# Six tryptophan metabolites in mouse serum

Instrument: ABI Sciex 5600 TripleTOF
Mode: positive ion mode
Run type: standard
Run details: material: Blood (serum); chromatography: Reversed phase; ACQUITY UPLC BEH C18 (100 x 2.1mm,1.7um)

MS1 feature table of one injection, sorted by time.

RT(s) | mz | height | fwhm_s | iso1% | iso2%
1174 | 213.8889 | 1.2e3 | 17 | - | -
1174 | 358.8115 | 1.1e3 | 21 | - | -
1174 | 126.9676 | 7.9e2 | 29 | - | -
1174 | 370.8358 | 7.0e2 | 19 | - | -
1174 | 420.7868 | 6.4e2 | 26 | - | -
1174 | 537.7145 | 4.7e2 | 19 | - | -
1174 | 260.8893 | 4.7e2 | 7 | - | -
1174 | 384.7527 | 4.3e2 | 26 | - | -
1174 | 312.8320 | 4.3e2 | 14 | - | -
1174 | 214.8905 | 4.2e2 | 10 | - | -
1174 | 371.8366 | 3.1e2 | 21 | - | -
1174 | 286.8809 | 3.0e2 | 12 | - | -
1174 | 640.6504 | 2.8e2 | 14 | - | -
1174 | 329.8099 | 2.6e2 | 21 | - | -
1174 | 447.2943 | 2.5e2 | 17 | - | -
1174 | 150.9301 | 2.0e2 | 10 | - | -
1176 | 95.9531 | 7.9e2 | 17 | - | -
1176 | 248.8583 | 5.8e2 | 14 | - | -
1176 | 253.9087 | 5.2e2 | 26 | - | -
1176 | 479.7117 | 4.1e2 | 12 | - | -
1176 | 346.7904 | 3.6e2 | 14 | - | -
1176 | 330.8162 | 3.1e2 | 26 | - | -
1176 | 219.8978 | 3.0e2 | 12 | - | -
1176 | 498.6846 | 2.8e2 | 12 | - | -
1176 | 360.8127 | 2.4e2 | 26 | - | -
1178 | 230.8904 | 7.0e2 | 24 | - | -
1178 | 90.4893 | 6.5e2 | 26 | - | -
1178 | 379.7864 | 4.5e2 | 14 | - | -
1178 | 512.8256 | 4.4e2 | 12 | - | -
1178 | 452.7234 | 4.1e2 | 17 | - | -
1178 | 69.4945 | 3.7e2 | 26 | - | -
1178 | 463.7201 | 3.7e2 | 19 | - | -
1178 | 377.7869 | 3.4e2 | 26 | - | -
1178 | 598.6474 | 3.2e2 | 14 | - | -
1181 | 109.9433 | 1.4e3 | 26 | - | -
1181 | 120.9682 | 8.1e2 | 26 | - | -
1181 | 104.9580 | 5.6e2 | 26 | - | -
1181 | 270.8874 | 5.6e2 | 21 | - | -
1181 | 76.4862 | 4.7e2 | 26 | - | -
1181 | 149.9557 | 4.6e2 | 29 | - | -
1181 | 271.8907 | 3.3e2 | 21 | - | -
1181 | 282.3354 | 2.9e2 | 17 | - | -
1181 | 527.6890 | 2.8e2 | 24 | - | -
1181 | 189.8658 | 1.3e2 | 21 | - | -
1183 | 451.7899 | 7.7e2 | 24 | - | -
1183 | 355.7606 | 2.5e2 | 17 | - | -
1183 | 319.7912 | 2.4e2 | 12 | - | -
1183 | 224.3732 | 1.9e2 | 12 | - | -
1186 | 334.7878 | 7.5e2 | 24 | - | -
1186 | 471.6930 | 3.9e2 | 17 | - | -
1186 | 388.7317 | 3.8e2 | 19 | - | -
1186 | 265.8659 | 3.3e2 | 17 | - | -
1186 | 357.2882 | 2.9e2 | 19 | - | -
1186 | 453.7307 | 2.4e2 | 17 | - | -
1188 | 481.7259 | 6.7e2 | 21 | - | -
1188 | 191.9391 | 2.5e2 | 12 | - | -
1188 | 98.4481 | 2.2e2 | 24 | - | -
